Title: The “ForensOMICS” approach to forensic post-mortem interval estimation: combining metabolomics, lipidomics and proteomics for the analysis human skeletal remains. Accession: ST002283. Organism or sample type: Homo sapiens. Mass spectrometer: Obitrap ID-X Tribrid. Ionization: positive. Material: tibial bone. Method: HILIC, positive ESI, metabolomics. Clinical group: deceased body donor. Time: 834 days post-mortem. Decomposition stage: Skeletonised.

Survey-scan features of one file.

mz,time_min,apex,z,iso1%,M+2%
495.2546,7.01,5.9e4,-,-,-
673.4946,7.01,5.7e4,-,-,-
666.1293,7.01,5.4e4,-,-,-
201.1339,7.01,4.9e4,-,-,-
285.1546,7.01,4.9e4,-,-,-
126.0545,7.04,3.3e5,-,-,-
259.1391,7.04,5.3e4,-,-,-
144.0762,7.05,1.2e5,-,-,-
330.1648,7.05,8.3e4,-,-,-
457.2398,7.05,5.5e4,-,-,-
103.0861,7.05,5.4e4,-,-,-
735.0206,7.05,5.3e4,-,-,-
588.7210,7.05,5.2e4,-,-,-
492.8151,7.07,3.2e5,-,-,-
512.8207,7.07,2.1e5,-,-,-
489.8053,7.07,1.7e5,-,-,-
468.8147,7.07,5.9e4,-,-,-
173.4596,7.08,1.6e5,-,-,-
215.1131,7.08,8.4e4,-,-,-
172.1074,7.08,7.9e4,-,-,-
268.1757,7.08,6.2e4,-,-,-
585.3587,7.08,4.9e4,-,-,-
171.1234,7.09,1.5e5,-,-,-
138.0545,7.10,1.3e5,-,-,-
226.1542,7.10,1.2e5,-,-,-
329.2286,7.11,9.6e4,-,-,-
301.8874,7.11,6.7e4,-,-,-
127.0861,7.12,1.6e5,-,-,-
212.1387,7.12,1.0e5,-,-,-
304.8849,7.12,6.2e4,-,-,-
217.1540,7.13,6.1e4,-,-,-
258.1439,7.13,5.1e4,-,-,-
343.2081,7.13,4.9e4,-,-,-
156.1126,7.14,1.1e5,-,-,-
134.1171,7.14,1.0e5,-,-,-
372.2588,7.18,1.7e5,-,-,-
152.1177,7.18,1.2e5,-,-,-
901.6228,7.18,1.0e5,-,-,-
160.1075,7.18,1.0e5,-,-,-
653.4121,7.18,9.1e4,-,-,-
240.1798,7.18,9.1e4,-,-,-
504.3365,7.18,8.1e4,-,-,-
426.2818,7.18,7.6e4,-,-,-
573.2974,7.18,7.3e4,-,-,-
757.0370,7.18,7.2e4,-,-,-
773.6160,7.18,6.5e4,-,-,-
413.2134,7.18,6.2e4,-,-,-
548.3628,7.18,6.1e4,-,-,-
659.3128,7.18,6.0e4,-,-,-
696.0100,7.18,5.9e4,-,-,-
924.1370,7.18,5.9e4,-,-,-
673.9960,7.18,5.5e4,-,-,-
815.0757,7.18,5.4e4,-,-,-
722.5066,7.18,5.3e4,-,-,-
599.3129,7.18,5.1e4,-,-,-
886.0482,7.18,5.1e4,-,-,-
626.3959,7.18,5.0e4,-,-,-
422.3835,7.18,4.9e4,-,-,-
186.9556,7.18,4.9e4,-,-,-
629.9709,7.18,4.9e4,-,-,-
114.0909,7.18,4.9e4,-,-,-
524.7069,7.18,4.9e4,-,-,-
173.4609,7.20,1.2e5,-,-,-
425.2137,7.21,1.6e5,-,-,-
283.1392,7.21,8.8e4,-,-,-
183.1121,7.21,8.2e4,-,-,-
327.1653,7.21,8.0e4,-,-,-
559.3432,7.21,6.1e4,-,-,-
453.2086,7.24,5.3e4,-,-,-
181.0251,7.25,2.5e5,-,-,-
183.0233,7.25,1.2e5,-,-,-
680.4876,7.25,6.6e4,-,-,-
175.0231,7.26,1.2e5,-,-,-
221.0284,7.26,9.7e4,-,-,-
571.8797,7.26,6.0e4,-,-,-
702.5025,7.27,6.4e4,2,61,-
614.4506,7.27,5.5e4,2,48,-
790.5546,7.27,4.9e4,-,-,-
346.1826,7.28,1.2e5,-,-,-
309.1159,7.28,9.6e4,-,-,-
137.0704,7.28,6.3e4,-,-,-
658.4765,7.28,5.2e4,2,69,-
746.5293,7.28,5.1e4,-,-,-
768.5423,7.29,5.1e4,-,-,-
270.1075,7.30,1.5e5,-,-,-
117.0848,7.30,1.5e5,-,-,-
344.2033,7.30,5.7e4,-,-,-
137.0453,7.30,5.7e4,-,-,-
116.0837,7.31,1.4e5,-,-,-
496.2502,7.31,6.4e4,-,-,-
675.9786,7.31,6.0e4,-,-,-
568.7148,7.32,1.0e5,-,-,-
638.6984,7.32,9.2e4,-,-,-
280.8668,7.32,6.6e4,-,-,-
173.4601,7.34,2.3e5,-,-,-
550.2491,7.34,1.8e5,1,51,-
372.2588,7.34,1.7e5,-,-,-
285.1548,7.34,1.7e5,-,-,-
139.1224,7.34,1.4e5,-,-,-
393.2091,7.34,1.3e5,-,-,-
